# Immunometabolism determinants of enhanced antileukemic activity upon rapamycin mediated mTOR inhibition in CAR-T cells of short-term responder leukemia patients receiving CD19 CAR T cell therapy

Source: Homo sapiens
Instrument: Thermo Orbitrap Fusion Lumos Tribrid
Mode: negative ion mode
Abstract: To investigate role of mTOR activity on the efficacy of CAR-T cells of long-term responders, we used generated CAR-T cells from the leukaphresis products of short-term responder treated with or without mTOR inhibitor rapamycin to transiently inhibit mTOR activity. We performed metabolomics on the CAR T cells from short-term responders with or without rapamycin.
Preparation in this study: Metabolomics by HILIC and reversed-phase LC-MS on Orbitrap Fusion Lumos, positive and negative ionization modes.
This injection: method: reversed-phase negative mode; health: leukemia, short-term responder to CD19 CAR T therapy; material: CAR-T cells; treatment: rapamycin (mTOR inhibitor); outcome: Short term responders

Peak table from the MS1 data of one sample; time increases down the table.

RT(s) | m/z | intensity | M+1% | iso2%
69 | 296.895 | 3.0e5 | - | -
69 | 171.832 | 2.6e5 | - | -
69 | 110.899 | 2.4e5 | - | -
69 | 406.020 | 2.3e5 | - | -
69 | 794.741 | 2.2e5 | - | -
70 | 232.903 | 5.5e5 | - | -
70 | 674.783 | 4.8e5 | - | -
70 | 169.834 | 4.2e5 | - | -
70 | 168.043 | 4.0e5 | - | -
70 | 225.829 | 2.2e5 | - | -
70 | 363.982 | 2.0e5 | - | -
70 | 280.036 | 1.7e5 | - | -
70 | 191.020 | 1.4e5 | - | -
70 | 263.802 | 1.3e5 | - | -
70 | 690.756 | 9.4e4 | - | -
70 | 244.023 | 4.8e5 | - | -
70 | 158.926 | 4.1e5 | - | -
70 | 165.041 | 2.9e5 | - | -
70 | 630.819 | 2.4e5 | - | -
70 | 330.880 | 2.1e5 | - | -
70 | 178.940 | 1.8e5 | - | -
70 | 323.806 | 1.4e5 | - | -
70 | 565.815 | 1.2e5 | - | -
70 | 668.775 | 7.2e4 | - | -
70 | 237.829 | 7.0e4 | - | -
70 | 396.992 | 6.8e4 | - | -
71 | 233.835 | 6.0e5 | - | -
71 | 381.812 | 4.8e5 | - | -
71 | 235.832 | 3.8e5 | - | -
71 | 277.033 | 3.1e5 | - | -
71 | 134.889 | 2.0e5 | - | -
71 | 772.759 | 1.9e5 | - | -
71 | 260.980 | 1.8e5 | - | -
71 | 452.050 | 1.7e5 | - | -
71 | 259.023 | 1.6e5 | - | -
71 | 179.892 | 1.5e5 | - | -
71 | 474.032 | 1.5e5 | - | -
71 | 750.778 | 1.5e5 | - | -
71 | 603.812 | 1.1e5 | - | -
71 | 663.793 | 9.9e4 | - | -
71 | 283.835 | 8.9e4 | - | -
71 | 593.991 | 8.6e4 | - | -
71 | 892.718 | 7.4e4 | - | -
71 | 548.815 | 6.7e4 | - | -
72 | 134.901 | 2.8e5 | - | -
72 | 178.894 | 2.5e5 | - | -
72 | 258.982 | 2.2e5 | - | -
72 | 383.809 | 1.5e5 | - | -
72 | 572.009 | 1.2e5 | - | -
72 | 412.032 | 9.9e4 | - | -
72 | 210.963 | 9.7e4 | - | -
72 | 614.804 | 9.4e4 | - | -
72 | 197.895 | 8.8e4 | - | -
72 | 265.824 | 8.6e4 | - | -
72 | 317.817 | 8.4e4 | - | -
72 | 543.834 | 7.5e4 | - | -
72 | 233.007 | 1.5e5 | - | -
72 | 268.984 | 1.5e5 | - | -
72 | 445.054 | 1.4e5 | - | -
72 | 219.839 | 1.3e5 | - | -
72 | 307.115 | 8.1e4 | - | -
72 | 198.866 | 7.6e4 | - | -
73 | 124.992 | 3.2e5 | - | -
73 | 290.966 | 1.1e5 | - | -
73 | 136.887 | 8.8e4 | - | -
73 | 136.886 | 7.0e4 | - | -
73 | 154.923 | 6.6e4 | - | -
73 | 157.037 | 8.6e4 | - | -
73 | 158.863 | 6.5e4 | - | -
74 | 345.080 | 3.3e5 | - | -
74 | 308.099 | 2.7e5 | - | -
74 | 159.966 | 1.7e5 | - | -
74 | 367.062 | 1.2e5 | - | -
75 | 156.866 | 3.3e5 | - | -
75 | 243.756 | 1.2e5 | - | -
75 | 229.012 | 1.2e5 | - | -
75 | 212.806 | 9.9e4 | - | -
75 | 154.869 | 5.3e5 | - | -
75 | 173.843 | 2.8e5 | - | -
75 | 151.875 | 2.3e5 | - | -
75 | 210.809 | 1.8e5 | - | -
75 | 178.834 | 1.2e5 | - | -
75 | 177.837 | 9.5e4 | - | -
75 | 186.965 | 8.7e4 | - | -
76 | 425.082 | 6.7e5 | 15 | 8
76 | 241.759 | 1.5e5 | - | -
76 | 447.064 | 1.4e5 | - | -
76 | 208.812 | 1.3e5 | - | -
76 | 420.651 | 6.8e4 | - | -
77 | 175.840 | 2.8e5 | - | -
77 | 150.887 | 2.4e5 | - | -
77 | 213.803 | 1.8e5 | - | -
77 | 239.761 | 9.0e4 | - | -
77 | 197.798 | 4.5e5 | - | -
77 | 195.801 | 3.4e5 | - | -
77 | 199.794 | 2.0e5 | - | -
77 | 297.734 | 1.7e5 | - | -
77 | 299.731 | 1.0e5 | - | -
77 | 390.735 | 9.3e4 | - | -
78 | 117.929 | 2.4e5 | - | -
78 | 197.791 | 7.7e4 | - | -
78 | 197.828 | 7.6e4 | - | -
79 | 181.839 | 4.1e5 | - | -
79 | 170.848 | 1.8e5 | - | -
79 | 161.876 | 8.6e4 | - | -
79 | 420.023 | 7.6e4 | - | -
79 | 175.850 | 7.5e4 | - | -
79 | 141.868 | 7.5e4 | - | -
80 | 322.046 | 5.9e5 | 10 | -
80 | 203.799 | 5.6e5 | - | -
80 | 314.711 | 1.6e5 | - | -
80 | 295.737 | 1.5e5 | - | -
80 | 211.831 | 1.4e5 | - | -
80 | 161.843 | 1.1e5 | - | -
80 | 159.879 | 1.1e5 | - | -
80 | 154.899 | 9.6e4 | - | -
80 | 380.005 | 9.5e4 | - | -
80 | 165.844 | 9.2e4 | - | -
80 | 138.921 | 7.3e4 | - | -
80 | 377.087 | 6.3e5 | 14 | 30
80 | 316.708 | 2.6e5 | 16 | 68
80 | 439.087 | 2.2e5 | 15 | -
80 | 276.078 | 6.6e4 | - | -
81 | 164.840 | 3.6e5 | - | -
81 | 152.884 | 2.6e5 | - | -
81 | 224.840 | 7.0e4 | - | -
81 | 260.768 | 6.9e4 | - | -
82 | 162.842 | 2.8e5 | - | -
82 | 226.840 | 7.2e4 | - | -
82 | 195.804 | 3.7e5 | - | -
82 | 245.044 | 2.5e5 | - | -
82 | 166.836 | 2.3e5 | - | -
82 | 199.796 | 1.9e5 | - | -
82 | 178.879 | 1.6e5 | - | -
82 | 168.833 | 8.9e4 | - | -
82 | 190.863 | 8.8e4 | - | -
82 | 317.768 | 7.3e4 | - | -
83 | 196.844 | 2.9e5 | - | -
83 | 339.750 | 2.1e5 | - | -
83 | 337.753 | 1.5e5 | - | -
83 | 188.867 | 1.5e5 | - | -
83 | 168.851 | 1.5e5 | - | -
83 | 198.840 | 1.5e5 | - | -
83 | 222.843 | 1.5e5 | - | -
83 | 343.791 | 1.4e5 | - | -
83 | 200.965 | 1.2e5 | - | -
83 | 180.876 | 1.2e5 | - | -
83 | 338.837 | 1.1e5 | - | -
83 | 279.794 | 1.0e5 | - | -
83 | 341.747 | 1.0e5 | - | -
83 | 284.843 | 9.5e4 | - | -
83 | 195.798 | 9.0e4 | - | -
83 | 276.836 | 7.9e4 | - | -
83 | 232.847 | 6.6e4 | - | -
83 | 341.794 | 2.0e5 | - | -
83 | 411.654 | 1.9e5 | - | -
83 | 441.682 | 1.3e5 | - | -
83 | 415.648 | 1.2e5 | - | -
83 | 397.709 | 9.0e4 | - | -
83 | 401.750 | 8.8e4 | - | -
83 | 226.086 | 8.5e4 | - | -
83 | 409.658 | 8.4e4 | - | -
84 | 174.887 | 3.7e5 | - | -
84 | 126.905 | 2.9e5 | - | -
84 | 413.651 | 2.2e5 | - | -
84 | 254.854 | 1.7e5 | - | -
84 | 316.855 | 1.6e5 | - | -
84 | 176.885 | 1.6e5 | - | -
84 | 194.875 | 1.2e5 | - | -
84 | 152.003 | 1.0e5 | - | -
84 | 281.791 | 9.3e4 | - | -
84 | 399.753 | 8.8e4 | - | -
84 | 321.761 | 8.3e4 | - | -
84 | 294.847 | 7.4e4 | - | -
85 | 439.686 | 1.3e5 | - | -
85 | 334.795 | 8.9e4 | - | -
85 | 443.680 | 8.4e4 | - | -
85 | 363.776 | 7.9e4 | - | -
85 | 283.835 | 7.6e4 | - | -
85 | 305.817 | 1.7e5 | - | -
86 | 156.895 | 7.3e4 | - | -
86 | 233.861 | 1.5e5 | - | -
86 | 277.771 | 1.4e5 | - | -
87 | 187.874 | 1.5e5 | - | -
87 | 190.905 | 8.6e4 | - | -
87 | 197.895 | 7.9e4 | - | -
88 | 231.864 | 4.8e5 | - | -
88 | 665.070 | 1.2e5 | 20 | -
88 | 104.954 | 8.5e4 | - | -
88 | 236.888 | 8.5e4 | - | -
88 | 223.902 | 8.1e4 | - | -
89 | 241.794 | 2.2e5 | - | -
89 | 128.882 | 8.2e4 | - | -
89 | 369.006 | 8.0e4 | - | -
89 | 252.973 | 7.2e4 | - | -
89 | 197.902 | 3.1e5 | - | -
89 | 279.768 | 1.4e5 | - | -
89 | 199.899 | 1.2e5 | - | -
89 | 251.823 | 1.2e5 | - | -
89 | 332.031 | 1.2e5 | - | -
89 | 221.903 | 1.0e5 | - | -
89 | 115.004 | 7.7e4 | - | -
90 | 188.908 | 2.1e5 | - | -
90 | 342.825 | 1.0e5 | - | -
90 | 204.902 | 9.7e4 | - | -
90 | 299.851 | 8.4e4 | - | -
90 | 243.791 | 1.4e5 | - | -
90 | 136.895 | 1.1e5 | - | -
90 | 309.880 | 8.9e4 | - | -
91 | 161.850 | 3.4e5 | - | -
91 | 163.847 | 3.2e5 | - | -
91 | 203.844 | 2.3e5 | - | -
91 | 213.873 | 9.3e4 | - | -
91 | 275.089 | 7.2e4 | - | -
91 | 102.957 | 6.8e4 | - | -
91 | 219.863 | 1.5e5 | - | -
91 | 189.871 | 1.1e5 | - | -
92 | 125.873 | 7.1e5 | - | -
92 | 129.867 | 7.6e4 | - | -
93 | 153.869 | 5.3e5 | - | -
93 | 164.957 | 5.1e5 | - | -
93 | 127.870 | 4.7e5 | - | -
93 | 155.866 | 3.4e5 | - | -
93 | 580.047 | 9.7e4 | - | -
93 | 378.975 | 7.4e4 | - | -
93 | 128.878 | 7.1e4 | - | -
93 | 321.016 | 1.8e5 | - | -
93 | 186.866 | 1.6e5 | - | -
93 | 253.991 | 1.4e5 | - | -
93 | 251.995 | 1.3e5 | - | -
93 | 172.868 | 1.1e5 | - | -
93 | 389.003 | 8.5e4 | - | -
93 | 161.857 | 8.4e4 | - | -
93 | 232.945 | 6.8e4 | - | -
94 | 248.987 | 6.3e5 | - | -
94 | 136.892 | 5.8e5 | - | -
94 | 270.052 | 3.9e5 | - | -
94 | 250.984 | 3.7e5 | - | -
94 | 146.046 | 3.6e5 | - | -
94 | 141.913 | 3.5e5 | - | -
94 | 207.044 | 3.5e5 | - | -
94 | 288.958 | 3.5e5 | - | -
94 | 310.987 | 3.0e5 | - | -
94 | 400.140 | 2.9e5 | 13 | -
94 | 260.023 | 2.2e5 | - | -
94 | 122.894 | 2.1e5 | - | -
94 | 341.148 | 2.0e5 | - | -
94 | 135.895 | 2.0e5 | - | -
94 | 268.031 | 1.9e5 | - | -
94 | 170.871 | 1.6e5 | - | -
94 | 249.995 | 1.3e5 | - | -
94 | 343.144 | 1.3e5 | - | -
94 | 103.920 | 1.3e5 | - | -
94 | 427.292 | 1.2e5 | - | -
94 | 420.099 | 1.2e5 | - | -
94 | 164.927 | 1.1e5 | - | -
94 | 458.099 | 1.1e5 | - | -
94 | 261.013 | 1.1e5 | - | -
94 | 368.946 | 1.1e5 | - | -
94 | 123.902 | 9.8e4 | - | -
94 | 468.127 | 9.7e4 | - | -
94 | 330.946 | 9.4e4 | - | -
94 | 224.047 | 8.8e4 | - | -
94 | 312.984 | 8.7e4 | - | -
94 | 132.900 | 8.4e4 | - | -
94 | 124.891 | 8.3e4 | - | -
94 | 353.172 | 8.3e4 | - | -
94 | 313.995 | 7.7e4 | - | -
94 | 462.161 | 7.7e4 | - | -
94 | 270.028 | 7.5e4 | - | -
94 | 384.145 | 7.5e4 | - | -
94 | 183.887 | 7.4e4 | - | -
94 | 408.963 | 7.1e4 | - | -
94 | 282.968 | 7.0e4 | - | -
94 | 243.021 | 6.8e4 | - | -
94 | 137.892 | 6.7e4 | - | -
94 | 348.168 | 6.9e5 | 13 | -
94 | 278.060 | 4.0e5 | 8 | -
94 | 114.934 | 3.8e5 | - | -
94 | 259.016 | 3.5e5 | - | -
94 | 394.174 | 3.5e5 | 15 | -
94 | 338.140 | 3.1e5 | 10 | 28
94 | 123.946 | 2.7e5 | - | -
94 | 351.176 | 2.2e5 | - | -
94 | 416.156 | 1.6e5 | 21 | -
94 | 284.026 | 1.6e5 | - | -
94 | 473.297 | 1.5e5 | - | -
94 | 137.036 | 1.5e5 | - | -
94 | 315.050 | 1.5e5 | - | -
94 | 215.026 | 1.5e5 | - | -
94 | 225.055 | 1.3e5 | - | -
94 | 143.910 | 1.2e5 | - | -
94 | 406.127 | 1.1e5 | - | -
94 | 126.881 | 1.0e5 | - | -
94 | 344.975 | 1.0e5 | - | -
94 | 304.178 | 9.3e4 | - | -
94 | 252.981 | 7.5e4 | - | -
94 | 346.972 | 7.4e4 | - | -
94 | 262.022 | 6.8e4 | - | -
95 | 269.044 | 4.8e5 | - | -
95 | 337.032 | 6.5e4 | - | -
95 | 272.053 | 1.2e5 | - | -
96 | 115.921 | 5.7e5 | - | -
96 | 144.924 | 4.3e5 | - | -
96 | 100.934 | 3.7e5 | - | -
96 | 135.902 | 3.5e5 | - | -
96 | 132.924 | 2.5e5 | - | -
96 | 118.927 | 2.4e5 | - | -
96 | 166.018 | 1.1e5 | - | -
96 | 129.936 | 1.1e5 | - | -
96 | 340.975 | 7.2e4 | - | -
97 | 380.987 | 1.8e5 | - | -
97 | 163.897 | 1.6e5 | - | -
97 | 119.908 | 1.5e5 | - | -
97 | 173.926 | 1.5e5 | - | -
97 | 137.899 | 1.2e5 | - | -
97 | 442.988 | 8.5e4 | - | -
97 | 560.073 | 7.8e4 | - | -
97 | 101.941 | 7.5e4 | - | -
97 | 219.846 | 2.2e5 | - | -
97 | 180.900 | 1.8e5 | - | -
97 | 422.954 | 1.7e5 | - | -
97 | 524.097 | 1.5e5 | 34 | -
97 | 221.842 | 1.5e5 | - | -
97 | 391.016 | 1.4e5 | - | -
97 | 421.947 | 1.3e5 | - | -
97 | 421.006 | 1.2e5 | - | -
97 | 180.973 | 1.0e5 | - | -
97 | 134.865 | 8.5e4 | - | -
97 | 267.848 | 7.9e4 | - | -
97 | 463.970 | 7.7e4 | - | -
97 | 592.084 | 7.6e4 | - | -
98 | 670.092 | 2.5e5 | 23 | -
98 | 470.921 | 2.0e5 | 23 | 60
98 | 523.973 | 1.6e5 | - | -
98 | 532.921 | 1.3e5 | 34 | 31
98 | 461.974 | 1.3e5 | - | -
98 | 345.011 | 1.1e5 | - | -
98 | 436.051 | 1.0e5 | - | -
98 | 136.910 | 9.7e4 | - | -
98 | 508.895 | 9.5e4 | - | -
98 | 554.903 | 8.9e4 | - | -
98 | 136.895 | 8.3e4 | - | -
98 | 436.026 | 8.2e4 | - | -
98 | 209.834 | 6.3e5 | - | -
98 | 715.101 | 4.6e5 | 27 | 6
98 | 434.944 | 3.9e5 | 38 | 30
98 | 485.974 | 2.4e5 | 25 | 11
98 | 482.031 | 2.1e5 | - | -
98 | 161.850 | 2.0e5 | - | -
98 | 502.931 | 1.6e5 | 45 | 32
98 | 472.002 | 1.4e5 | 23 | 29
98 | 265.851 | 1.4e5 | - | -
98 | 203.844 | 1.2e5 | - | -
98 | 453.989 | 1.2e5 | - | -
98 | 692.074 | 1.1e5 | - | -
98 | 368.038 | 1.0e5 | - | -
98 | 437.951 | 9.9e4 | - | -
98 | 746.031 | 9.6e4 | 38 | -
98 | 506.897 | 9.6e4 | - | -
98 | 184.916 | 9.4e4 | - | -
98 | 251.822 | 9.2e4 | - | -
98 | 275.880 | 9.1e4 | - | -
98 | 134.047 | 8.8e4 | - | -
98 | 496.944 | 8.6e4 | 42 | -
98 | 565.940 | 8.6e4 | - | -
98 | 196.811 | 8.3e4 | - | -
98 | 358.820 | 8.0e4 | - | -
98 | 490.978 | 8.0e4 | - | -
98 | 190.889 | 7.9e4 | - | -
98 | 480.950 | 7.7e4 | - | -
98 | 492.903 | 7.3e4 | - | -
98 | 542.950 | 7.2e4 | - | -
98 | 303.914 | 7.2e4 | - | -
98 | 211.831 | 7.1e4 | - | -
98 | 773.059 | 6.9e4 | - | -
98 | 585.974 | 6.8e4 | - | -
99 | 241.892 | 5.3e5 | - | -
99 | 352.853 | 2.8e5 | 11 | -
99 | 512.960 | 2.6e5 | 24 | -
99 | 342.825 | 1.4e5 | - | -
99 | 239.903 | 1.3e5 | - | -
99 | 229.874 | 1.1e5 | - | -
99 | 420.842 | 1.0e5 | - | -
99 | 309.880 | 1.0e5 | - | -
99 | 307.856 | 7.5e4 | - | -
99 | 410.813 | 6.9e4 | - | -
100 | 655.220 | 1.3e5 | - | -
100 | 132.868 | 1.3e5 | - | -
100 | 675.122 | 9.1e4 | - | -
100 | 404.055 | 6.5e4 | - | -
101 | 167.021 | 6.6e5 | 5 | -
101 | 540.054 | 4.4e5 | 16 | -
101 | 384.152 | 4.3e5 | 13 | -
101 | 458.070 | 3.1e5 | 15 | -
101 | 662.102 | 2.8e5 | 25 | -
101 | 354.162 | 2.7e5 | - | -
101 | 488.999 | 2.6e5 | 24 | -
101 | 653.140 | 1.9e5 | - | -
101 | 633.238 | 1.5e5 | - | -
